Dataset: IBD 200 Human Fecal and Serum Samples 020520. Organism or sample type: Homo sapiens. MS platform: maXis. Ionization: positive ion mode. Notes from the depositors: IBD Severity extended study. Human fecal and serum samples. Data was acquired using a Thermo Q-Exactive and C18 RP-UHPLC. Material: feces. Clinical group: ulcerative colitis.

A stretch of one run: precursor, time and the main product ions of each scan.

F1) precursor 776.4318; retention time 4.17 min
```text
87.043: 0.14
89.059: 0.36
133.085: 1.00
177.111: 0.44
221.137: 0.21
349.183: 0.14
481.264: 0.14
525.290: 0.15
569.311: 0.15
776.439: 0.20
```

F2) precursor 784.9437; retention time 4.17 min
```text
89.059: 0.40
133.085: 1.00
177.112: 0.48
221.137: 0.22
393.209: 0.15
437.234: 0.17
776.439: 0.36
776.942: 0.29
777.441: 0.11
784.933: 0.57
```

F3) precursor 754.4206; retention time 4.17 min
```text
89.059: 0.38
133.086: 1.00
177.110: 0.35
221.135: 0.15
305.160: 0.15
331.174: 0.16
349.184: 0.29
393.212: 0.24
525.290: 0.24
754.420: 0.23
```

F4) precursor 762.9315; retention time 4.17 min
```text
89.059: 0.38
131.069: 0.15
133.085: 1.00
177.111: 0.64
221.136: 0.19
239.147: 0.13
283.172: 0.15
327.202: 0.15
371.225: 0.17
419.229: 0.12
```

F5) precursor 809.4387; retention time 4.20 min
```text
87.044: 0.06
89.059: 0.18
133.085: 0.36
177.111: 0.23
221.138: 0.06
798.453: 0.09
806.431: 0.06
806.951: 0.09
807.457: 0.08
809.443: 1.00
```

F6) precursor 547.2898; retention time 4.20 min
```text
89.059: 0.24
133.086: 0.27
177.110: 0.07
305.158: 0.07
437.237: 0.08
481.261: 0.13
525.286: 0.10
545.286: 0.35
545.618: 0.21
547.290: 1.00
```

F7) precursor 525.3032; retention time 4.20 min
```text
87.044: 0.28
89.059: 0.79
131.071: 0.08
133.085: 1.00
134.087: 0.09
137.059: 0.08
155.072: 0.10
177.112: 0.44
371.232: 0.09
481.263: 0.13
```

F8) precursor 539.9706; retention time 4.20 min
```text
87.044: 0.13
89.059: 0.68
133.085: 1.00
166.088: 0.08
177.111: 0.44
349.185: 0.11
393.214: 0.11
437.230: 0.16
481.264: 0.13
525.294: 0.19
```

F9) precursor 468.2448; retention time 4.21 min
```text
110.069: 0.03
212.131: 0.03
271.144: 0.05
283.142: 0.03
285.159: 0.27
286.163: 0.04
343.165: 0.18
344.172: 1.00
345.176: 0.26
346.178: 0.04
```

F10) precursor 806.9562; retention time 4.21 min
```text
87.044: 0.18
89.059: 0.59
133.085: 1.00
177.112: 0.75
221.138: 0.25
283.172: 0.15
463.255: 0.14
798.458: 0.23
798.953: 0.18
806.958: 0.38
```

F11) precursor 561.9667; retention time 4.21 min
```text
89.059: 0.15
133.085: 0.18
177.112: 0.09
393.212: 0.07
437.235: 0.10
481.260: 0.10
525.287: 0.10
559.963: 0.29
560.295: 0.22
561.967: 1.00
```

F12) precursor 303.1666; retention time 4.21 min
```text
96.081: 0.11
120.079: 0.22
121.088: 0.17
124.075: 0.35
134.095: 0.09
138.091: 0.26
180.101: 1.00
181.102: 0.08
229.132: 0.09
257.128: 0.10
```

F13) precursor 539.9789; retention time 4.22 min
```text
87.044: 0.11
89.059: 0.79
131.069: 0.09
133.085: 1.00
134.088: 0.08
175.096: 0.12
177.112: 0.43
221.136: 0.09
437.238: 0.10
481.262: 0.10
```

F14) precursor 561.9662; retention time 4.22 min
```text
89.059: 0.36
133.085: 0.31
177.111: 0.11
393.208: 0.12
437.238: 0.15
481.261: 0.13
525.285: 0.18
559.962: 0.28
560.295: 0.17
561.967: 1.00
```

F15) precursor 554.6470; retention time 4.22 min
```text
87.044: 0.11
89.059: 1.00
113.057: 0.10
131.069: 0.11
133.085: 1.00
177.111: 0.42
393.211: 0.11
437.239: 0.12
481.261: 0.18
525.288: 0.20
```

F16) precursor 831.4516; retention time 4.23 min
```text
89.060: 0.22
133.086: 0.52
177.110: 0.15
287.147: 0.09
820.465: 0.09
820.979: 0.10
828.445: 0.08
828.968: 0.13
829.465: 0.15
831.456: 1.00
```

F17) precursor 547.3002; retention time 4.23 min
```text
89.059: 0.58
133.085: 1.00
177.111: 0.38
393.213: 0.33
437.235: 0.24
481.263: 0.51
482.266: 0.21
525.289: 0.27
545.282: 0.49
547.293: 0.83
```

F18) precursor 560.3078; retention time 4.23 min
```text
89.059: 1.00
133.085: 0.99
177.113: 0.53
199.096: 0.20
305.157: 0.28
349.182: 0.26
393.208: 0.28
437.233: 0.36
481.262: 0.47
525.288: 0.48
```

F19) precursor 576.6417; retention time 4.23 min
```text
89.060: 0.15
133.085: 0.17
349.183: 0.09
437.231: 0.08
481.261: 0.13
525.287: 0.08
569.313: 0.07
574.637: 0.31
574.971: 0.21
576.642: 1.00
```

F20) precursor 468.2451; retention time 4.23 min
```text
156.078: 0.03
180.103: 0.03
271.144: 0.04
272.153: 0.03
285.159: 0.19
343.166: 0.21
344.172: 1.00
345.176: 0.33
346.181: 0.04
468.248: 0.03
```

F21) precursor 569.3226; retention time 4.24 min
```text
87.044: 0.16
89.059: 0.59
133.086: 1.00
177.112: 0.56
261.131: 0.13
303.171: 0.12
349.183: 0.12
437.235: 0.22
481.264: 0.21
525.286: 0.21
```

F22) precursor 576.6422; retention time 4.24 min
```text
89.059: 0.27
133.084: 0.36
177.113: 0.13
349.184: 0.13
437.235: 0.15
481.262: 0.13
525.289: 0.14
574.637: 0.20
574.971: 0.24
576.642: 1.00
```

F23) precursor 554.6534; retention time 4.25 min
```text
87.044: 0.21
89.059: 0.88
131.070: 0.10
133.086: 1.00
177.111: 0.52
309.195: 0.14
327.200: 0.14
393.209: 0.08
437.229: 0.08
525.295: 0.08
```

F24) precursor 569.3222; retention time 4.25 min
```text
87.045: 0.15
89.059: 0.64
113.058: 0.11
133.085: 1.00
166.089: 0.08
177.112: 0.38
221.138: 0.13
437.237: 0.11
481.259: 0.13
525.288: 0.08
```

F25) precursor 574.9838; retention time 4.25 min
```text
89.059: 0.43
133.085: 1.00
177.111: 0.29
261.131: 0.15
305.158: 0.22
437.236: 0.24
481.263: 0.21
525.285: 0.24
526.292: 0.12
569.317: 0.21
```

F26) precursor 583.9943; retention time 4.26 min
```text
87.043: 0.38
89.059: 0.82
133.086: 1.00
134.090: 0.17
177.113: 0.46
393.209: 0.19
437.236: 0.16
481.261: 0.22
525.290: 0.24
569.314: 0.26
```

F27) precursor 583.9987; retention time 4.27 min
```text
87.045: 0.13
89.059: 0.81
133.085: 1.00
134.088: 0.10
177.113: 0.28
221.139: 0.15
437.240: 0.10
481.266: 0.12
525.283: 0.12
569.310: 0.12
```

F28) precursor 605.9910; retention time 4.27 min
```text
89.060: 0.16
133.086: 0.25
305.157: 0.15
359.159: 0.26
481.267: 0.15
525.291: 0.16
569.315: 0.16
603.986: 0.29
604.322: 0.27
605.994: 1.00
```

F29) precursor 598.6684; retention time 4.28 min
```text
89.059: 0.74
133.085: 1.00
155.072: 0.14
166.091: 0.17
177.112: 0.54
393.206: 0.15
437.235: 0.17
481.267: 0.19
525.289: 0.33
569.313: 0.21
```

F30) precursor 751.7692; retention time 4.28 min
```text
89.060: 0.50
133.086: 1.00
177.112: 0.56
265.163: 0.12
327.199: 0.22
349.181: 0.14
371.223: 0.12
415.247: 0.14
437.240: 0.11
525.292: 0.17
```

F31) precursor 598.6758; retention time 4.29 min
```text
87.045: 0.11
89.059: 0.62
133.086: 1.00
177.111: 0.40
221.137: 0.11
243.123: 0.09
349.185: 0.10
371.224: 0.08
481.259: 0.16
525.289: 0.14
```

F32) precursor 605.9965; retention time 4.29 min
```text
89.059: 0.52
133.085: 0.68
177.112: 0.30
359.158: 0.43
481.260: 0.23
483.240: 0.24
525.292: 0.23
569.311: 0.21
603.985: 0.28
605.997: 1.00
```

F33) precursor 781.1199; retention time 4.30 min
```text
89.059: 0.34
133.085: 1.00
177.110: 0.37
221.137: 0.24
239.148: 0.12
283.173: 0.16
327.203: 0.25
371.227: 0.17
437.238: 0.11
459.277: 0.14
```

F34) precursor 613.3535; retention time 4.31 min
```text
87.044: 0.20
89.059: 0.61
133.085: 1.00
166.089: 0.10
177.111: 0.29
305.153: 0.09
327.198: 0.15
481.263: 0.12
503.302: 0.09
525.286: 0.13
```

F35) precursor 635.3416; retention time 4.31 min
```text
89.059: 0.10
133.085: 0.20
345.145: 0.11
470.233: 0.06
508.207: 0.26
509.211: 0.32
510.222: 0.10
525.284: 0.10
633.293: 1.00
635.350: 0.26
```

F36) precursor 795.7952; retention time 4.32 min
```text
89.059: 0.46
133.085: 1.00
177.110: 0.53
221.139: 0.15
283.174: 0.18
327.199: 0.32
349.184: 0.22
371.225: 0.20
393.212: 0.15
437.234: 0.21
```

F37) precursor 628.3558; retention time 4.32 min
```text
89.059: 0.53
133.086: 1.00
177.111: 0.43
221.138: 0.17
303.169: 0.17
508.208: 0.24
509.214: 0.18
569.318: 0.14
613.338: 0.18
625.310: 0.17
```

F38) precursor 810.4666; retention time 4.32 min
```text
89.059: 0.27
133.086: 1.00
177.112: 0.63
221.139: 0.21
283.171: 0.19
327.200: 0.23
371.221: 0.25
415.253: 0.29
459.279: 0.21
525.290: 0.19
```

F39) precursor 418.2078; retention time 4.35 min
```text
124.075: 0.08
127.038: 0.07
137.061: 0.06
138.088: 0.07
185.106: 0.06
235.124: 0.18
249.141: 0.14
294.137: 1.00
295.138: 0.25
418.209: 0.07
```

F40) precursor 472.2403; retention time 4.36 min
```text
124.075: 0.05
138.090: 0.02
168.066: 0.07
180.101: 1.00
181.104: 0.11
301.154: 0.04
303.169: 0.13
304.173: 0.03
347.158: 0.16
348.164: 0.03
```

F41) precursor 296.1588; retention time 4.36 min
```text
96.079: 0.28
110.060: 0.45
124.075: 1.00
125.082: 0.33
164.071: 0.25
180.100: 0.19
211.121: 0.15
237.106: 0.14
270.138: 0.12
285.157: 0.46
```

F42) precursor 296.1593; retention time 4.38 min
```text
96.081: 0.16
106.064: 0.08
110.059: 0.36
124.075: 1.00
125.083: 0.47
164.070: 0.25
225.138: 0.12
270.134: 0.08
271.147: 0.12
285.159: 0.45
```

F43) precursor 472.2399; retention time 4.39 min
```text
124.075: 0.10
168.065: 0.05
180.101: 1.00
181.103: 0.09
301.151: 0.05
303.170: 0.12
304.175: 0.05
329.157: 0.03
347.158: 0.12
470.308: 0.03
```

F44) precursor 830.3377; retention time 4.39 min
```text
180.101: 0.58
303.169: 1.00
304.173: 0.18
343.164: 0.07
403.096: 0.10
528.184: 0.18
591.315: 0.10
592.323: 0.06
630.255: 0.08
635.284: 0.07
```

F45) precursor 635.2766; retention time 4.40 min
```text
180.106: 0.13
343.165: 0.28
345.144: 1.00
365.147: 0.16
387.129: 0.42
388.132: 0.16
512.211: 0.42
513.221: 0.20
591.321: 0.17
635.280: 0.41
```

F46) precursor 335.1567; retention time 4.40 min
```text
110.059: 0.87
124.076: 0.55
125.082: 1.00
126.091: 0.61
227.116: 0.45
241.133: 0.35
243.149: 0.82
245.128: 0.96
257.165: 0.63
302.163: 0.37
```

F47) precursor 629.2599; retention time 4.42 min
```text
343.165: 0.51
344.168: 0.14
381.116: 0.32
399.124: 0.40
506.197: 0.81
507.193: 0.13
591.315: 0.45
592.324: 0.15
622.027: 0.14
629.267: 1.00
```

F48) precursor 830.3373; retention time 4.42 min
```text
124.073: 0.06
180.102: 0.50
181.103: 0.09
303.171: 1.00
304.176: 0.26
528.178: 0.19
529.188: 0.11
591.317: 0.08
613.298: 0.07
629.260: 0.08
```

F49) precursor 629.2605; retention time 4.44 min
```text
180.103: 0.17
343.163: 0.64
344.169: 0.29
365.148: 0.12
381.113: 0.33
399.128: 0.30
506.196: 1.00
507.201: 0.28
591.321: 0.27
629.265: 0.99
```

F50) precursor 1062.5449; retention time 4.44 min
```text
180.106: 0.05
591.320: 1.00
592.318: 0.40
593.330: 0.13
613.302: 0.06
615.294: 0.03
629.271: 0.06
635.287: 0.06
636.274: 0.04
657.271: 0.03
```

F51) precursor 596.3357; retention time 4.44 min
```text
343.164: 0.44
344.170: 1.00
345.171: 0.46
346.175: 0.05
467.237: 0.03
468.246: 0.17
469.254: 0.15
470.260: 0.06
593.328: 0.34
594.333: 0.13
```

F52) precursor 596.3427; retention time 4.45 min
```text
343.165: 0.43
344.171: 1.00
345.172: 0.48
346.175: 0.06
467.237: 0.03
468.246: 0.14
469.253: 0.13
470.259: 0.06
593.328: 0.26
594.334: 0.09
```

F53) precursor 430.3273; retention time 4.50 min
```text
100.077: 0.05
121.100: 0.05
128.070: 0.29
140.108: 0.04
161.133: 0.06
218.048: 0.04
236.056: 0.03
255.211: 0.06
273.221: 0.03
430.331: 1.00
```

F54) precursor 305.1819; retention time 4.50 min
```text
120.080: 0.17
121.088: 0.10
162.091: 0.06
180.101: 1.00
181.104: 0.08
```

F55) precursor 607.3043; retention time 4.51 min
```text
180.101: 1.00
181.104: 0.07
301.152: 0.15
303.172: 0.16
305.183: 0.10
463.204: 0.06
480.224: 0.07
482.225: 0.08
604.336: 0.06
605.298: 0.07
```

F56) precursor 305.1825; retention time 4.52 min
```text
120.080: 0.21
121.088: 0.19
122.092: 0.03
138.091: 0.03
162.091: 0.07
180.101: 1.00
181.104: 0.11
```

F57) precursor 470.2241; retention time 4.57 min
```text
97.066: 0.03
162.090: 0.03
164.073: 0.03
177.088: 0.03
180.102: 0.11
299.148: 0.03
317.156: 0.03
345.144: 1.00
346.148: 0.30
347.150: 0.04
```

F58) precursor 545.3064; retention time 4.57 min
```text
116.069: 0.07
271.145: 0.20
297.160: 0.34
298.164: 0.08
406.206: 0.26
419.220: 0.15
420.231: 0.28
420.305: 0.07
421.235: 1.00
422.242: 0.41
```

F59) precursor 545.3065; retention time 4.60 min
```text
271.142: 0.29
272.143: 0.08
297.160: 0.25
298.165: 0.21
406.210: 0.08
419.219: 0.36
420.230: 0.12
421.234: 1.00
422.239: 0.36
545.306: 0.17
```

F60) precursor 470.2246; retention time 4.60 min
```text
124.072: 0.05
133.098: 0.04
151.074: 0.05
180.100: 0.11
295.047: 0.04
302.196: 0.04
327.138: 0.05
345.143: 1.00
346.149: 0.13
347.150: 0.04
```

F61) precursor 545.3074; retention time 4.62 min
```text
271.143: 0.24
297.160: 0.38
298.166: 0.14
404.201: 0.09
406.211: 0.16
419.220: 0.49
420.228: 0.35
421.234: 1.00
422.239: 0.39
543.304: 0.10
```

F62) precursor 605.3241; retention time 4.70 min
```text
180.101: 1.00
181.104: 0.10
301.151: 0.09
303.170: 0.68
304.170: 0.07
317.147: 0.08
357.179: 0.21
358.184: 0.06
484.242: 0.10
605.328: 0.06
```

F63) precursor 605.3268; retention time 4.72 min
```text
124.076: 0.03
180.101: 1.00
181.105: 0.05
182.080: 0.04
301.153: 0.29
302.157: 0.03
303.169: 0.40
304.175: 0.04
357.182: 0.05
484.243: 0.08
```

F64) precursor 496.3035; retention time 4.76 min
```text
180.101: 0.03
193.082: 0.04
273.125: 0.04
343.163: 0.03
353.176: 0.03
380.331: 1.00
381.335: 0.17
398.337: 0.05
416.351: 0.03
496.304: 0.08
```

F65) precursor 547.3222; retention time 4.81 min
```text
89.059: 0.10
102.068: 0.05
133.084: 0.08
298.162: 0.05
299.176: 1.00
300.179: 0.28
422.241: 0.06
423.248: 0.09
545.344: 0.04
547.324: 0.07
```

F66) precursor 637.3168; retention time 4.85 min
```text
166.085: 0.10
180.101: 1.00
301.158: 0.18
303.170: 0.57
307.159: 0.08
308.113: 0.08
343.166: 0.22
344.172: 0.07
347.159: 0.38
468.250: 0.08
```

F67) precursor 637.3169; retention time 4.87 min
```text
166.087: 0.06
180.101: 1.00
181.103: 0.09
303.170: 0.43
304.171: 0.07
343.168: 0.18
344.174: 0.11
347.160: 0.38
348.162: 0.06
468.258: 0.10
```

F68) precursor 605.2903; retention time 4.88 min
```text
89.060: 0.12
180.101: 1.00
287.140: 0.21
299.137: 0.17
303.134: 0.12
303.171: 0.50
305.150: 0.24
480.214: 0.27
481.216: 0.23
587.284: 0.27
```

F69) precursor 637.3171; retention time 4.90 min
```text
168.065: 0.07
180.101: 1.00
181.106: 0.17
303.168: 0.37
304.171: 0.09
343.168: 0.12
344.177: 0.07
347.158: 0.29
468.249: 0.06
512.243: 0.10
```

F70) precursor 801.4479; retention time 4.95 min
```text
148.112: 0.13
180.103: 0.24
209.127: 0.20
303.168: 1.00
304.177: 0.15
374.212: 0.23
387.215: 0.20
499.291: 0.21
511.291: 0.66
512.293: 0.28
```

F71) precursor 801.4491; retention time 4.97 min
```text
148.110: 0.13
180.100: 0.18
209.128: 0.19
303.170: 1.00
304.174: 0.26
374.205: 0.19
387.215: 0.25
499.289: 0.23
511.291: 0.88
512.292: 0.32
```

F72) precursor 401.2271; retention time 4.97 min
```text
124.075: 0.12
148.112: 0.13
166.086: 0.62
180.101: 1.00
181.104: 0.14
254.152: 0.12
276.147: 0.28
303.171: 0.33
374.208: 0.20
387.214: 0.40
```

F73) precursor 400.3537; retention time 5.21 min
```text
109.101: 0.02
118.077: 0.02
135.115: 0.02
159.117: 0.02
211.092: 0.03
255.137: 0.03
398.342: 0.55
400.357: 1.00
```

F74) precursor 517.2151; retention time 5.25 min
```text
142.937: 1.00
163.075: 0.05
255.205: 0.04
457.221: 0.04
515.294: 0.08
517.221: 0.29
```

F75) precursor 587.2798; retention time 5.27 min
```text
180.097: 0.09
299.139: 1.00
300.145: 0.14
301.154: 0.18
302.149: 0.05
303.174: 0.06
343.163: 0.61
464.215: 0.08
466.242: 0.09
587.287: 0.55
```

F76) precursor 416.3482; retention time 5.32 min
```text
70.065: 0.11
126.125: 0.08
147.116: 0.17
161.132: 0.63
162.135: 0.09
255.210: 0.33
273.219: 0.25
398.341: 0.35
399.342: 0.11
416.350: 1.00
```

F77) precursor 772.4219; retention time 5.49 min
```text
180.102: 0.71
181.103: 0.11
303.169: 1.00
304.173: 0.17
357.179: 0.87
358.183: 0.39
482.265: 0.86
483.266: 0.40
647.344: 0.22
648.348: 0.12
```

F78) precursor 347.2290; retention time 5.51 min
```text
130.066: 0.23
149.070: 0.47
159.065: 0.18
175.086: 1.00
192.065: 0.27
204.101: 0.14
218.081: 0.28
221.093: 0.22
244.206: 0.15
287.212: 0.27
```

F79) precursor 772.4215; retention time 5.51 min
```text
180.101: 0.48
303.170: 1.00
304.173: 0.14
345.180: 0.06
357.180: 0.86
358.186: 0.30
482.265: 0.62
483.262: 0.16
647.343: 0.24
648.345: 0.08
```

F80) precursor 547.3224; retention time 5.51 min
```text
124.075: 0.16
134.095: 0.14
180.101: 1.00
181.105: 0.12
257.164: 0.15
297.163: 0.14
303.171: 0.31
422.242: 0.09
545.286: 0.09
545.331: 0.17
```

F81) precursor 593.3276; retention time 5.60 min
```text
124.075: 0.07
180.101: 1.00
181.104: 0.13
303.170: 0.49
304.173: 0.11
343.165: 0.18
344.172: 0.10
468.248: 0.10
469.253: 0.04
```

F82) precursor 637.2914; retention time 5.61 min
```text
224.067: 0.38
313.152: 0.23
335.134: 1.00
336.136: 0.13
347.132: 0.28
389.143: 0.13
512.210: 0.09
617.291: 0.11
635.390: 0.15
637.297: 0.38
```

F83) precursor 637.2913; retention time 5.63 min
```text
224.065: 0.38
313.151: 0.27
335.134: 1.00
336.139: 0.23
347.136: 0.28
348.136: 0.14
387.128: 0.12
617.291: 0.08
635.396: 0.23
637.299: 0.45
```

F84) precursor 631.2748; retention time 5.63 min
```text
329.119: 0.85
341.121: 0.14
347.128: 0.74
348.136: 0.18
365.139: 0.41
506.196: 0.42
507.204: 0.11
508.214: 0.28
509.223: 0.16
631.279: 1.00
```

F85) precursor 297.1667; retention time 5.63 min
```text
110.060: 0.16
124.074: 0.19
125.083: 0.37
126.091: 0.34
131.072: 0.66
154.074: 0.70
164.071: 0.16
166.085: 1.00
180.101: 0.84
271.143: 0.31
```

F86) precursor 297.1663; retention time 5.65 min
```text
124.074: 0.35
125.083: 0.40
126.090: 0.45
131.072: 0.57
154.075: 0.75
164.071: 0.19
166.085: 1.00
179.092: 0.20
180.101: 0.97
271.145: 0.19
```

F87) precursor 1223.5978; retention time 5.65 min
```text
615.314: 0.55
616.323: 0.07
631.284: 0.26
632.285: 0.26
634.287: 0.04
637.299: 0.35
638.297: 0.07
659.278: 0.06
1223.605: 1.00
```

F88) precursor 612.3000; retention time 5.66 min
```text
180.100: 0.07
202.082: 0.10
303.169: 0.20
304.172: 0.05
313.152: 1.00
314.153: 0.19
325.153: 0.63
326.157: 0.10
490.231: 0.11
609.338: 0.07
```

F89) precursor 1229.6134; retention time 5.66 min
```text
615.314: 1.00
616.318: 0.53
617.329: 0.15
631.279: 0.07
632.284: 0.09
637.298: 0.96
638.299: 0.18
639.301: 0.07
1225.606: 0.18
1226.621: 0.11
```

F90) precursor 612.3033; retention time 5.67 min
```text
180.099: 0.08
202.082: 0.13
303.169: 0.12
313.152: 1.00
314.155: 0.13
325.152: 0.68
326.155: 0.12
490.230: 0.12
609.342: 0.07
610.343: 0.05
```

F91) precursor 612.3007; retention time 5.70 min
```text
180.101: 0.08
202.083: 0.10
303.169: 0.22
304.174: 0.07
313.152: 1.00
314.155: 0.11
325.151: 0.59
326.154: 0.08
490.234: 0.12
609.333: 0.09
```

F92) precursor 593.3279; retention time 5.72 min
```text
124.075: 0.08
180.101: 1.00
181.105: 0.13
303.170: 0.61
304.173: 0.12
343.165: 0.12
344.172: 0.09
468.249: 0.10
469.253: 0.03
```

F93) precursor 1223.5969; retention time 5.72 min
```text
615.321: 0.33
616.320: 0.04
617.292: 0.03
631.282: 0.31
632.286: 0.07
635.282: 0.03
637.295: 0.33
638.298: 0.05
659.268: 0.04
1223.605: 1.00
```

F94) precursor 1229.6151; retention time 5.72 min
```text
615.313: 1.00
616.317: 0.30
631.280: 0.05
637.298: 0.98
638.301: 0.32
639.307: 0.17
1225.619: 0.22
1226.610: 0.14
1227.614: 0.09
1229.613: 0.08
```

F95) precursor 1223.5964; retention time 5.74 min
```text
615.318: 0.45
616.311: 0.12
617.298: 0.04
631.280: 0.31
632.283: 0.12
633.284: 0.06
635.276: 0.05
637.297: 0.58
638.302: 0.08
1223.610: 1.00
```

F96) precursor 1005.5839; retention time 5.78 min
```text
309.138: 0.05
613.337: 0.06
615.316: 1.00
616.318: 0.37
617.333: 0.22
618.324: 0.11
```

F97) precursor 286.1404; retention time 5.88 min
```text
86.096: 0.17
103.054: 0.45
115.054: 1.00
131.049: 0.59
135.043: 0.69
143.048: 0.59
159.044: 0.14
171.044: 0.35
173.058: 0.16
201.054: 0.98
```

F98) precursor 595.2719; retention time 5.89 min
```text
124.076: 0.06
180.102: 0.49
181.105: 0.07
303.169: 0.31
308.126: 0.76
309.129: 0.21
310.139: 1.00
311.143: 0.18
312.148: 0.07
343.166: 0.15
```

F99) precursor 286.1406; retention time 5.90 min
```text
103.054: 0.21
115.054: 1.00
131.049: 0.28
135.044: 0.61
143.048: 0.59
159.043: 0.09
171.043: 0.37
173.059: 0.13
201.054: 0.78
202.057: 0.12
```

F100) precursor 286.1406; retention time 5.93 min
```text
103.053: 0.09
115.054: 0.76
131.048: 0.13
135.043: 0.59
143.049: 0.43
144.052: 0.06
159.043: 0.12
171.043: 0.44
173.059: 0.14
201.054: 1.00
```

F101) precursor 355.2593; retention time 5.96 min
```text
105.068: 0.19
107.086: 0.23
133.100: 0.14
145.100: 1.00
147.117: 0.15
149.132: 0.32
159.116: 0.15
199.148: 0.19
213.163: 0.17
309.257: 0.39
```

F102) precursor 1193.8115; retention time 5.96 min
```text
413.266: 1.00
414.267: 0.19
415.274: 0.03
803.542: 0.85
804.545: 0.47
805.552: 0.14
```

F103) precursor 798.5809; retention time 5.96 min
```text
355.260: 0.03
373.272: 0.10
374.274: 0.03
391.284: 0.19
392.287: 0.06
413.266: 1.00
414.270: 0.12
605.394: 0.04
```

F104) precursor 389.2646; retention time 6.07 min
```text
105.070: 0.29
107.085: 0.29
133.100: 0.38
145.100: 0.70
147.116: 1.00
199.148: 0.42
213.163: 0.45
307.241: 0.33
309.256: 0.34
325.252: 0.74
```

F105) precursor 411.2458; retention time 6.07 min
```text
105.069: 0.03
107.087: 0.04
109.066: 0.03
109.103: 0.02
119.084: 0.08
139.116: 0.03
213.167: 0.04
261.015: 0.03
411.249: 1.00
```

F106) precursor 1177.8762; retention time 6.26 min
```text
357.279: 0.76
358.282: 0.19
375.289: 0.40
376.293: 0.10
393.300: 0.07
767.583: 0.10
768.587: 0.05
785.594: 1.00
786.597: 0.53
787.601: 0.15
```

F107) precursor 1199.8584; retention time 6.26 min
```text
415.282: 0.72
416.285: 0.18
417.287: 0.03
433.292: 0.04
807.575: 1.00
808.579: 0.51
809.582: 0.14
810.583: 0.02
```

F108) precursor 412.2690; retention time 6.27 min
```text
135.117: 0.06
201.164: 0.06
215.180: 0.08
221.155: 0.07
247.168: 0.11
261.185: 0.06
275.200: 0.06
357.278: 1.00
358.284: 0.22
395.225: 0.07
```

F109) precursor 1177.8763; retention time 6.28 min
```text
357.279: 0.75
358.283: 0.19
375.290: 0.38
376.293: 0.10
393.300: 0.06
767.584: 0.11
768.587: 0.05
785.593: 1.00
786.597: 0.50
787.601: 0.14
```

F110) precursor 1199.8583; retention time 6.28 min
```text
415.282: 0.83
416.285: 0.21
417.288: 0.03
433.293: 0.05
807.575: 1.00
808.579: 0.51
809.582: 0.14
810.589: 0.02
```

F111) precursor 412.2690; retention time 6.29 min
```text
161.132: 0.05
167.104: 0.05
215.177: 0.05
221.155: 0.07
247.171: 0.07
339.269: 0.07
357.278: 1.00
358.282: 0.31
395.226: 0.05
397.313: 0.11
```

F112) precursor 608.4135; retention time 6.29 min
```text
137.062: 0.03
339.267: 0.07
357.279: 1.00
358.280: 0.35
403.270: 0.10
412.276: 0.13
412.774: 0.07
431.247: 0.05
449.264: 0.04
590.418: 0.03
```

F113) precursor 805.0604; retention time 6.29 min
```text
357.280: 0.04
415.282: 1.00
416.285: 0.19
433.292: 0.06
608.421: 0.06
608.921: 0.03
609.421: 0.02
```

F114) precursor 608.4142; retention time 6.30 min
```text
293.141: 0.06
339.266: 0.12
357.278: 1.00
358.280: 0.30
403.784: 0.05
411.270: 0.05
412.275: 0.16
431.254: 0.11
449.263: 0.06
608.416: 0.11
```

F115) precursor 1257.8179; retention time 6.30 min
```text
415.287: 0.04
473.239: 1.00
473.327: 0.11
474.246: 0.28
475.237: 0.42
476.238: 0.06
865.534: 0.35
866.536: 0.18
867.530: 0.17
868.532: 0.05
```

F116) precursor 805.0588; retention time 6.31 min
```text
357.279: 0.03
413.266: 0.20
414.270: 0.06
415.282: 1.00
416.284: 0.21
433.294: 0.06
608.415: 0.04
608.919: 0.03
```

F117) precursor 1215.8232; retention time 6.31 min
```text
821.523: 0.16
822.530: 0.15
823.542: 1.00
824.548: 0.37
825.541: 0.08
826.549: 0.05
827.538: 0.06
828.554: 0.05
829.558: 0.25
829.666: 0.04
```

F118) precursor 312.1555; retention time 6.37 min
```text
103.055: 0.11
131.048: 0.25
138.090: 0.04
141.069: 1.00
142.072: 0.15
169.063: 0.98
170.067: 0.07
197.059: 0.17
199.071: 0.14
227.067: 0.10
```
